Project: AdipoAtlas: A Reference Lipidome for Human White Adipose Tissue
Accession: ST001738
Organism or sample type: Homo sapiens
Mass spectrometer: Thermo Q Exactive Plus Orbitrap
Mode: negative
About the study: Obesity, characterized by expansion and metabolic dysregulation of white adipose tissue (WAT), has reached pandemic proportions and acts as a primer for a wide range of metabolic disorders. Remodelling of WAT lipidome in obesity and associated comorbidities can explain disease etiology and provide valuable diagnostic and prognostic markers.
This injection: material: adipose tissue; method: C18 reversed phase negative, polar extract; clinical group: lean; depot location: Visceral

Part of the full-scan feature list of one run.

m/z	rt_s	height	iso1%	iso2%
216.937	856	5.7e4	-	-
234.912	857	4.9e4	-	-
250.965	857	3.3e4	-	-
560.886	861	5.3e4	-	-
780.826	861	3.5e4	-	-
672.859	861	3.2e4	-	-
718.855	861	1.1e5	-	-
498.916	861	7.7e4	-	-
526.866	861	7.1e4	-	-
594.854	861	5.6e4	24	-
724.872	861	5.6e4	-	-
526.425	861	4.2e4	-	-
854.830	861	4.1e4	-	-
792.860	861	3.4e4	-	-
518.416	862	7.3e5	34	-
543.438	862	6.4e5	33	-
446.906	862	6.1e5	-	-
588.898	862	2.6e5	-	-
650.868	862	1.8e5	-	-
640.425	862	1.1e5	38	-
644.851	862	1.1e5	-	-
536.884	862	8.3e4	-	-
452.862	862	7.7e4	-	-
481.445	862	5.7e4	-	-
786.843	862	5.7e4	27	-
628.873	862	4.1e4	-	-
625.364	862	3.5e4	47	-
458.879	862	8.3e4	-	-
596.411	862	4.7e4	-	-
551.447	862	4.3e4	-	-
656.885	863	1.3e5	13	-
734.829	863	3.2e4	-	-
552.444	864	1.3e5	36	-
390.892	864	1.2e5	-	-
480.441	864	1.5e5	-	-
615.336	864	4.5e4	-	-
526.469	865	5.8e4	-	-
517.422	866	7.2e5	15	-
594.435	866	9.4e4	-	-
529.457	866	6.6e4	-	-
520.422	866	4.5e4	-	-
134.865	867	1.1e6	-	-
545.444	867	4.0e4	-	-
634.890	867	3.8e4	-	-
400.909	868	7.4e4	-	-
216.937	874	5.9e4	-	-
1207.766	874	4.8e4	86	-
552.463	874	4.7e4	-	-
505.372	875	4.6e4	-	-
160.976	877	1.1e5	-	-
991.484	877	4.3e4	-	-
819.518	878	4.4e4	-	-
787.522	880	2.8e5	40	11
923.497	880	8.3e4	45	-
709.506	880	4.4e4	-	-
693.471	882	4.2e4	-	-
158.978	882	6.9e5	-	-
721.541	882	1.5e5	-	-
855.509	882	1.4e5	46	13
659.510	884	3.9e4	-	-
178.978	890	3.6e5	-	-
134.865	891	1.1e6	-	-
747.557	891	1.8e5	-	-
654.518	891	6.8e4	31	-
735.521	891	4.3e4	-	-
950.515	891	4.3e4	-	-
815.544	891	3.6e4	-	-
160.976	891	9.5e4	-	-
881.525	894	1.6e5	53	-
653.515	894	1.3e5	-	-
803.509	894	3.4e4	44	-
813.537	894	3.0e5	47	-
949.512	894	9.3e4	-	-
795.518	894	6.2e4	37	-
1017.499	894	5.2e4	-	-
722.498	894	4.7e4	-	-
685.526	894	4.0e4	-	-
748.559	894	3.7e4	-	-
528.439	898	5.6e4	36	-
642.441	899	1.2e5	-	-
482.457	901	2.0e5	37	-
553.463	901	8.8e4	-	-
521.435	902	3.2e5	-	-
554.459	902	2.8e5	40	-
132.118	902	4.0e4	-	-
598.427	903	4.8e4	-	-
520.431	904	9.5e5	-	-
545.453	904	7.9e5	34	6
596.451	904	1.9e5	43	-
748.513	904	8.5e4	-	-
637.520	904	6.6e4	56	-
522.438	904	5.6e4	-	-
627.380	904	4.2e4	-	-
798.529	904	6.6e4	49	-
643.443	904	5.9e4	-	-
617.351	904	4.5e4	-	-
749.516	906	3.9e4	-	-
874.560	908	7.3e4	58	18
521.913	908	4.6e4	-	-
839.505	908	3.9e4	47	-
771.518	908	2.6e5	48	14
572.489	908	7.7e4	32	-
857.518	908	6.2e4	53	-
884.537	912	4.2e4	32	-
160.976	912	1.0e5	-	-
583.884	912	3.2e4	-	-
362.941	913	3.9e5	-	-
419.353	913	1.9e5	31	-
883.534	913	8.7e4	-	-
447.909	913	5.0e4	-	-
721.550	914	6.7e4	-	-
216.937	914	5.7e4	-	-
577.332	914	4.9e4	35	-
842.516	914	4.8e4	-	-
505.370	914	3.4e4	40	-
167.837	919	3.3e4	-	-
774.529	921	2.4e5	40	-
216.937	921	5.0e4	-	-
263.877	921	5.0e4	-	-
918.548	925	5.6e4	-	-
598.505	925	4.0e4	34	-
707.487	926	5.9e4	51	-
239.949	926	3.9e4	-	-
134.865	928	9.9e5	-	-
160.976	931	9.4e4	-	-
135.011	931	4.4e4	-	-
733.550	931	9.9e5	41	9
850.560	931	2.9e5	51	17
869.523	931	8.6e4	53	13
937.511	931	4.9e4	55	-
797.534	931	3.7e4	36	-
919.551	931	3.4e4	-	-
1005.499	931	3.3e4	59	-
801.536	932	1.2e5	65	19
216.937	933	4.6e4	-	-
1174.764	935	1.5e5	-	-
1173.760	937	1.9e5	-	-
172.958	938	7.1e4	-	-
216.937	939	3.6e4	-	-
824.545	940	4.8e5	48	-
892.532	940	8.5e4	53	-
736.513	940	3.2e4	-	-
538.484	941	1.0e5	32	-
960.519	941	4.3e4	63	-
828.567	943	6.9e4	24	-
1175.776	948	1.7e5	78	31
132.869	948	3.9e4	-	-
826.561	948	4.2e5	53	-
763.560	948	8.3e4	41	-
894.548	948	8.1e4	54	-
762.529	949	4.8e4	49	-
962.535	949	4.4e4	-	-
205.014	950	1.1e5	-	-
256.955	950	8.3e4	-	-
221.025	950	6.6e4	-	-
869.536	950	3.5e4	-	-
620.301	950	3.5e4	-	-
180.973	951	6.3e5	-	-
204.017	951	9.5e4	-	-
115.021	951	6.5e4	-	-
812.545	951	6.0e4	53	-
216.937	951	4.4e4	-	-
610.273	951	3.7e4	-	-
158.978	951	9.0e5	-	-
158.975	951	8.5e5	-	-
310.931	951	7.2e5	-	-
178.978	951	4.0e5	-	-
136.862	951	2.2e5	-	-
801.549	951	1.7e5	-	-
101.934	951	6.3e4	-	-
204.124	951	5.7e4	-	-
402.885	952	6.2e4	-	-
104.021	952	4.8e4	-	-
557.305	952	4.0e4	-	-
100.905	952	1.9e5	-	-
138.860	952	1.4e5	-	-
518.390	952	1.1e5	-	-
133.012	952	4.3e4	-	-
136.863	953	7.3e5	-	-
519.386	953	4.2e5	35	6
296.951	953	5.4e4	-	-
509.357	953	3.5e4	37	-
404.882	953	3.3e4	-	-
100.933	953	4.3e5	-	-
800.545	953	3.7e5	-	-
159.975	953	1.1e5	-	-
868.532	953	7.7e4	-	-
591.348	953	6.8e4	37	-
105.017	954	1.0e5	-	-
156.981	954	5.0e4	-	-
576.476	956	3.6e4	47	-
586.505	957	1.4e5	40	-
1068.668	957	5.3e4	47	-
802.552	957	4.7e4	-	-
936.519	957	3.4e4	55	-
808.534	960	3.1e5	-	-
876.521	960	1.3e5	-	-
1012.496	960	4.0e4	-	-
798.505	960	3.4e4	-	-
944.509	961	6.4e4	-	-
